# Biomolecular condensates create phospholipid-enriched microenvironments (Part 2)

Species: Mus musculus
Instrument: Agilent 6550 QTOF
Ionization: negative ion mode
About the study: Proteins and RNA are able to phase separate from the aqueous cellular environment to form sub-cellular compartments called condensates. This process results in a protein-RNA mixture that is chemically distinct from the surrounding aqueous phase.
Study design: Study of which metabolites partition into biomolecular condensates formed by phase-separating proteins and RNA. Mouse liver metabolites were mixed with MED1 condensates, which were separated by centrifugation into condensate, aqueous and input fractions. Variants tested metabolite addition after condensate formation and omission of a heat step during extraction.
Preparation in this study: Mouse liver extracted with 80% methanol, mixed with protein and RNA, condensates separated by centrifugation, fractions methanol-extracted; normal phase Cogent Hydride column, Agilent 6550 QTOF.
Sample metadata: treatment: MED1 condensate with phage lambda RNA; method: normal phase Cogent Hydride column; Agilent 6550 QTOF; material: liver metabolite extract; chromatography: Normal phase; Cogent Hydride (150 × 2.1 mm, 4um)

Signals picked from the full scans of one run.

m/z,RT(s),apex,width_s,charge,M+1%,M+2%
71.014,244,5.5e4,39,-,-,-
235.070,245,1.6e5,46,2,23,-
358.957,245,7.0e4,29,-,-,-
317.002,246,5.4e4,65,-,-,-
118.981,246,4.7e4,16,-,-,-
101.024,248,6.0e4,41,-,-,-
195.052,264,1.5e6,29,1,7,2
118.991,268,4.6e4,98,-,-,-
289.282,277,4.8e4,9,-,-,-
135.030,281,6.1e4,29,-,-,-
117.929,282,7.8e4,203,-,-,-
393.011,286,6.9e4,185,-,-,-
94.994,289,1.0e5,75,-,-,-
310.902,290,7.9e4,40,-,-,-
292.892,291,1.4e5,38,-,-,-
232.925,293,5.2e5,57,-,-,-
158.940,293,7.7e4,228,-,-,-
391.009,294,9.2e5,181,1,22,-
194.906,294,2.0e5,68,-,-,-
292.946,296,9.0e4,55,-,-,-
233.925,297,8.8e4,56,-,-,-
389.014,297,5.3e4,191,-,-,-
234.923,299,7.1e4,57,-,-,-
187.073,306,4.6e4,170,-,-,-
125.001,311,1.7e5,17,-,-,-
166.019,313,6.5e5,16,-,-,-
286.061,314,6.3e6,15,1,8,4
578.152,314,1.1e6,16,1,21,9
573.128,314,1.7e5,13,1,22,-
158.106,321,4.8e4,68,-,-,-
145.039,322,1.8e6,66,1,2,-
123.044,323,2.9e5,72,-,-,-
145.540,323,1.9e5,68,-,-,-
130.945,327,1.1e5,142,-,-,-
289.284,328,6.0e4,8,-,-,-
605.156,328,5.3e4,73,-,-,-
115.921,329,1.9e5,143,-,-,-
100.934,331,8.0e4,135,-,-,-
132.924,335,5.2e4,143,-,-,-
621.130,342,8.6e4,74,-,-,-
289.278,354,6.1e4,11,-,-,-
170.991,367,5.8e4,74,-,-,-
289.278,375,6.6e4,13,-,-,-
191.020,383,4.8e4,149,-,-,-
144.995,383,4.7e4,90,-,-,-
152.987,391,3.0e5,9,-,-,-
138.985,391,1.1e5,34,-,-,-
289.288,393,6.5e4,10,-,-,-
124.008,399,1.2e6,11,1,3,4
416.099,399,7.2e5,18,1,16,7
249.022,399,9.9e4,9,-,-,-
916.156,399,9.1e4,12,1,30,27
666.127,399,6.3e4,16,-,-,-
1041.171,399,5.1e4,10,-,-,-
874.095,399,4.6e4,7,-,-,-
791.142,400,1.1e5,15,1,29,25
152.987,412,1.5e5,17,-,-,-
305.045,424,8.3e4,31,-,-,-
537.134,425,3.2e5,10,1,20,-
245.044,425,1.6e5,10,-,-,-
135.030,426,9.0e4,18,-,-,-
112.938,437,1.3e5,54,-,-,-
289.280,437,7.1e4,5,-,-,-
405.028,437,6.3e4,56,-,-,-
286.061,447,8.4e4,27,-,-,-
578.151,448,7.5e4,27,-,-,-
335.049,453,7.8e5,9,1,12,-
315.042,453,3.0e5,13,1,11,-
161.021,453,6.0e5,10,1,5,-
117.031,453,8.6e4,10,-,-,-
73.041,453,6.1e4,9,-,-,-
247.094,466,1.6e5,309,-,-,-
291.086,468,2.4e7,364,1,21,3
273.073,468,1.2e5,330,-,-,-
294.091,471,7.9e4,303,-,-,-
621.130,477,9.8e4,117,-,-,-
606.075,484,4.6e5,21,1,21,-
249.061,491,7.0e4,7,-,-,-
302.534,492,6.3e4,23,-,-,-
565.048,493,3.6e5,28,1,18,-
164.072,493,1.4e5,7,-,-,-
333.056,495,1.8e5,5,-,-,-
625.148,495,5.3e4,6,-,-,-
180.067,499,1.2e5,9,-,-,-
351.051,502,2.5e5,43,-,-,-
369.061,503,1.7e5,66,-,-,-
123.044,503,5.1e4,64,-,-,-
572.080,504,4.1e5,15,1,19,-
560.140,504,6.5e4,6,-,-,-
160.026,507,1.3e6,7,1,7,-
116.036,507,8.6e4,9,-,-,-
145.039,508,2.5e5,68,-,-,-
174.041,510,3.9e5,11,1,8,-
348.088,512,6.0e5,6,1,16,6
171.067,513,1.9e5,11,-,-,-
190.036,513,4.7e4,7,-,-,-
664.118,514,2.4e5,18,1,28,-
331.556,514,4.9e4,18,-,-,-
130.088,516,4.1e5,7,1,7,-
133.015,517,4.1e6,8,1,4,1
115.004,517,1.9e5,8,-,-,-
236.989,517,1.2e5,10,-,-,-
605.156,517,6.4e4,117,-,-,-
60.017,518,4.6e4,148,-,-,-
225.008,519,4.8e4,7,-,-,-
88.988,521,1.5e5,17,-,-,-
147.030,522,6.2e5,6,1,7,-
129.019,522,7.6e4,6,-,-,-
288.951,522,5.1e4,13,-,-,-
194.906,526,1.9e5,89,-,-,-
272.089,527,4.7e5,11,-,-,-
273.083,527,7.5e4,5,-,-,-
117.020,528,1.6e6,10,1,5,-
73.029,528,8.2e4,11,-,-,-
130.088,529,2.2e5,8,-,-,-
190.037,531,1.6e6,11,1,7,1
176.057,531,3.2e5,10,-,-,-
172.026,531,7.2e4,11,-,-,-
329.039,533,9.5e4,41,-,-,-
547.819,534,4.6e4,7,2,62,-
231.063,535,1.2e5,8,-,-,-
313.065,536,5.7e4,41,-,-,-
468.130,537,2.0e5,6,1,21,-
273.076,537,7.0e4,10,-,-,-
307.115,539,8.5e4,7,-,-,-
354.059,541,5.8e4,5,-,-,-
558.065,545,3.3e5,25,1,19,5
262.069,546,1.2e7,14,1,9,2
218.079,546,5.3e5,14,1,9,-
322.035,546,1.5e5,14,-,-,-
340.045,546,1.4e5,15,1,16,-
187.073,546,1.0e5,16,-,-,-
525.143,546,6.1e4,9,-,-,-
361.995,547,2.6e5,12,1,23,7
420.003,547,7.4e4,14,1,24,-
360.036,548,2.8e6,12,1,10,7
188.057,549,1.5e6,7,1,7,-
438.013,549,8.7e4,14,1,22,16
286.024,549,6.7e4,7,-,-,-
629.134,550,1.1e5,12,1,27,-
132.031,555,3.6e5,11,1,6,-
100.934,556,8.2e4,134,-,-,-
132.924,556,5.8e4,134,-,-,-
330.076,556,5.6e4,8,-,-,-
203.068,556,4.6e4,10,-,-,-
389.052,557,1.4e6,31,1,12,7
115.921,557,2.1e5,132,-,-,-
258.039,557,5.7e4,7,-,-,-
319.009,557,4.7e4,8,1,21,-
116.072,558,2.8e5,8,1,6,-
376.103,558,9.7e4,5,-,-,-
116.928,559,1.7e5,79,-,-,-
130.945,559,1.2e5,133,-,-,-
131.035,559,5.3e4,8,-,-,-
270.926,560,6.4e4,30,1,14,-
96.960,562,2.8e6,38,-,-,-
352.997,562,4.2e5,10,1,15,59
356.994,562,1.7e5,10,1,15,12
98.957,563,1.2e5,39,-,-,-
468.130,564,3.4e5,10,1,20,7
176.935,565,1.9e5,34,-,-,-
174.938,566,2.4e6,32,-,-,-
175.938,566,1.4e5,35,-,-,-
816.139,566,7.8e4,8,1,38,54
252.915,567,2.6e5,32,-,-,-
639.093,568,1.3e5,12,1,26,40
695.013,568,9.9e4,11,1,34,83
347.004,569,1.7e6,15,1,14,37
350.998,569,1.1e5,17,-,-,-
173.997,569,1.0e5,16,-,-,-
172.999,570,2.5e5,16,-,-,-
59.014,573,1.9e6,192,-,-,-
172.958,573,2.4e5,55,-,-,-
384.960,573,5.2e4,17,-,-,-
311.902,574,5.4e4,34,-,-,-
315.042,575,8.0e5,26,1,12,-
343.996,575,3.1e5,24,1,16,4
233.925,575,1.1e5,55,-,-,-
558.924,575,5.9e4,13,1,25,55
335.048,576,5.1e5,28,1,13,3
246.941,576,1.6e5,53,-,-,-
292.946,576,1.5e5,53,1,17,16
312.900,576,4.8e4,33,-,-,-
186.974,576,4.6e4,70,-,-,-
232.925,577,7.5e5,54,-,-,-
292.892,577,3.9e5,35,-,-,-
340.001,577,3.1e5,20,1,24,-
310.903,577,2.7e5,34,-,-,-
155.002,577,2.5e5,136,1,8,9
234.923,577,1.1e5,55,-,-,-
370.869,577,8.4e4,12,1,26,22
336.899,577,7.4e4,11,1,22,17
294.890,577,6.5e4,34,-,-,-
118.051,578,2.1e5,7,-,-,-
292.022,578,1.3e5,4,-,-,-
175.025,578,1.1e5,6,-,-,-
293.892,578,8.2e4,16,-,-,-
351.999,580,6.3e4,19,-,-,-
403.067,582,3.8e5,6,-,-,-
132.031,582,2.6e5,10,-,-,-
289.116,583,2.6e5,9,-,-,-
305.101,584,1.7e7,13,-,-,-
405.025,584,2.4e5,13,-,-,-
383.077,584,1.6e5,12,1,20,-
654.087,584,8.3e4,16,1,32,50
611.205,584,7.7e4,6,-,-,-
365.065,584,4.6e4,12,-,-,-
306.079,587,1.0e7,8,1,12,4
613.160,587,2.0e5,8,1,27,14
272.089,587,1.1e5,10,-,-,-
320.107,587,8.4e4,10,-,-,-
152.535,587,5.4e4,10,-,-,-
404.045,588,1.0e5,12,-,-,-
406.009,588,9.5e4,8,1,32,-
261.074,591,1.9e6,12,-,-,-
191.021,592,2.9e6,8,1,6,1
96.960,592,4.5e5,14,-,-,-
335.048,592,2.1e5,14,1,13,-
111.009,592,1.4e5,8,-,-,-
294.993,592,5.0e4,8,-,-,-
174.938,593,3.5e5,15,-,-,-
203.067,593,5.8e4,9,-,-,-
146.046,595,1.1e6,7,1,5,-
128.035,595,5.7e4,8,-,-,-
389.052,597,4.0e5,8,1,14,-
351.051,597,2.3e5,10,1,18,-
369.061,597,1.6e5,10,1,18,-
289.068,597,6.2e4,8,-,-,-
391.010,598,2.4e5,8,1,24,-
145.039,598,1.5e5,10,-,-,-
357.089,598,5.0e4,8,-,-,-
388.067,602,3.1e5,13,-,-,-
390.026,604,3.3e5,11,-,-,-
290.102,605,2.1e7,11,-,-,-
581.206,605,3.6e5,8,1,24,-
246.110,605,1.4e5,10,-,-,-
350.066,605,6.6e4,12,-,-,-
288.303,605,4.7e4,9,-,-,-
368.077,606,1.3e5,13,-,-,-
338.066,607,6.1e4,9,-,-,-
215.068,609,5.2e5,7,1,9,-
88.040,609,4.6e5,8,-,-,-
635.112,610,1.0e5,8,-,-,-
343.021,611,1.2e5,7,-,-,-
344.005,612,4.2e5,7,1,13,-
307.079,613,2.7e5,7,1,14,-
176.942,613,5.3e4,5,-,-,-
351.050,614,2.5e5,12,1,19,-
369.061,614,1.7e5,12,1,17,-
636.097,614,1.4e5,6,1,24,-
333.039,614,8.3e4,13,-,-,-
391.009,615,3.5e5,8,1,23,9
389.051,615,3.0e5,10,-,-,-
391.052,615,9.0e4,6,-,-,-
433.012,615,4.8e4,6,-,-,-
639.093,616,4.6e4,6,-,-,-
605.145,625,6.8e5,6,1,35,21
313.054,625,4.4e5,6,1,25,-
145.061,625,8.9e4,11,-,-,-
954.193,633,2.1e5,9,1,38,-
615.120,634,2.0e5,10,1,22,-
323.029,634,1.1e5,10,-,-,-
662.102,634,9.3e4,9,-,-,-
540.054,634,6.5e4,8,-,-,-
130.945,637,5.2e4,11,-,-,-
391.009,638,3.0e5,13,1,24,-
351.051,638,2.1e5,13,1,17,-
369.061,638,1.5e5,13,-,-,-
115.921,638,8.7e4,13,-,-,-
315.043,638,8.2e4,12,-,-,-
262.069,638,6.8e4,12,-,-,-
172.958,638,6.2e4,13,-,-,-
232.925,638,5.2e4,7,-,-,-
291.087,651,2.5e7,755,-,-,-
292.088,659,8.4e6,75,1,18,-
247.094,659,2.9e5,74,1,12,-
273.074,659,2.2e5,75,-,-,-
289.581,659,6.8e4,8,-,-,-
203.104,661,4.8e4,40,-,-,-
145.039,663,2.9e5,14,-,-,-
294.092,663,1.3e5,75,-,-,-
123.044,663,6.8e4,40,-,-,-
913.212,666,3.0e5,6,1,36,-
621.122,666,2.3e5,8,-,-,-
164.012,666,6.6e4,9,-,-,-
329.031,667,1.4e5,15,-,-,-
238.892,667,4.6e4,11,-,-,-
215.068,669,3.9e5,8,1,10,-
233.079,669,3.5e5,8,-,-,-
333.040,670,9.4e4,30,-,-,-
463.098,671,6.1e5,9,1,16,-
171.007,671,1.6e5,9,-,-,-
487.043,672,1.5e5,9,1,22,-
581.124,672,5.7e4,11,-,-,-
459.066,674,7.3e4,9,-,-,-
638.147,676,4.5e5,9,1,25,-
346.056,676,3.0e5,9,1,13,-
115.921,681,7.6e4,32,-,-,-
291.152,684,1.7e6,17,-,-,-
351.050,684,1.6e5,23,1,20,-
369.061,684,1.1e5,23,-,-,-
315.042,684,8.7e4,26,-,-,-
130.944,684,4.6e4,31,-,-,-
391.009,685,2.0e5,27,1,22,-
389.053,685,5.9e4,28,-,-,-
551.113,686,2.0e5,11,1,19,-
259.023,686,8.2e4,11,-,-,-
262.069,687,4.8e4,25,-,-,-
305.070,692,1.6e5,10,2,26,-
611.145,693,4.4e5,10,1,26,13
202.946,693,8.3e4,16,-,-,-
521.102,696,5.6e4,6,-,-,-
248.974,697,4.0e5,272,-,-,-
426.022,698,9.0e4,10,-,-,-
232.925,698,6.8e4,30,-,-,-
234.921,699,9.0e4,27,-,-,-
214.049,699,8.5e4,8,-,-,-
156.998,699,7.1e4,55,-,-,-
238.892,700,8.3e4,7,-,-,-
98.972,701,4.0e5,40,-,-,-
605.156,701,1.9e5,16,1,23,-
313.065,701,1.3e5,8,-,-,-
96.976,701,9.6e4,49,-,-,-
191.020,701,7.9e4,29,-,-,-
236.917,701,6.5e4,17,-,-,-
61.988,701,5.8e4,15,-,-,-
180.941,702,6.0e5,29,-,-,-
178.945,702,2.2e5,31,-,-,-
100.968,702,1.9e5,23,-,-,-
176.950,702,1.8e5,24,-,-,-
182.938,702,5.5e4,28,-,-,-
188.972,702,5.4e4,28,-,-,-
175.073,702,4.8e4,4,-,-,-
174.954,703,1.4e5,28,-,-,-
181.941,703,6.3e4,29,-,-,-
190.966,703,6.0e4,23,-,-,-
264.906,706,1.1e5,11,-,-,-
262.910,707,1.4e5,18,-,-,-
324.873,707,5.4e4,15,-,-,-
384.839,707,5.3e4,11,-,-,-
242.904,708,9.4e4,24,-,-,-
382.843,710,7.1e4,15,-,-,-
322.877,711,1.1e5,17,-,-,-
300.875,711,5.1e4,19,-,-,-
564.795,711,5.0e4,18,-,-,-
260.914,711,4.8e4,25,-,-,-
320.881,712,2.0e5,18,-,-,-
240.908,712,1.8e5,30,-,-,-
318.885,712,9.6e4,22,1,19,-
122.970,714,2.4e6,41,-,-,-
123.969,714,1.2e5,42,-,-,-
124.967,714,7.4e4,42,-,-,-
286.911,717,5.5e4,30,-,-,-
238.912,719,9.7e4,40,-,-,-
482.826,719,4.9e4,26,1,42,58
284.915,720,1.2e5,34,-,-,-
342.886,726,5.1e4,32,-,-,-
144.976,730,4.8e4,71,-,-,-
204.943,744,8.6e4,63,-,-,-
415.063,745,4.7e4,72,-,-,-
175.073,752,1.8e5,8,-,-,-
157.062,752,6.6e4,8,-,-,-
203.946,757,5.7e4,85,-,-,-
216.962,759,9.8e4,92,-,-,-
201.950,762,7.7e4,95,-,-,-
115.921,762,5.7e4,153,-,-,-
202.946,763,4.0e5,90,-,-,-
391.009,763,1.5e5,134,-,-,-
200.951,765,5.3e4,99,-,-,-
289.281,788,5.8e4,11,-,-,-
351.051,793,2.2e5,255,-,-,-
333.040,797,6.6e4,256,-,-,-
369.061,812,1.7e5,251,-,-,-
289.288,815,6.0e4,7,-,-,-
289.281,831,6.2e4,6,-,-,-
473.035,849,8.7e4,303,-,-,-
289.285,884,6.4e4,10,-,-,-
491.045,895,5.4e4,332,-,-,-
262.069,900,8.4e4,530,-,-,-
316.117,918,5.2e4,10,-,-,-
289.282,947,6.6e4,22,-,-,-
247.094,971,1.5e5,617,-,-,-
293.089,976,7.5e5,612,-,-,-
273.073,976,1.1e5,629,-,-,-
294.092,983,7.2e4,609,-,-,-
316.045,1014,5.0e4,679,-,-,-
292.088,1020,4.5e6,610,-,-,-
291.153,1020,1.6e6,545,-,-,-
289.283,1021,6.6e4,11,-,-,-
315.042,1028,4.2e5,716,-,-,-
289.283,1033,6.6e4,10,-,-,-
636.086,1064,1.5e5,43,-,-,-
343.996,1065,9.6e6,45,1,12,2
342.000,1066,5.3e5,45,1,13,-
289.286,1086,5.6e4,9,-,-,-
289.280,1109,5.8e4,16,-,-,-
335.048,1119,8.7e4,165,-,-,-
289.288,1125,5.9e4,12,-,-,-
94.981,1134,1.5e5,585,-,-,-
313.066,1137,1.6e5,116,-,-,-
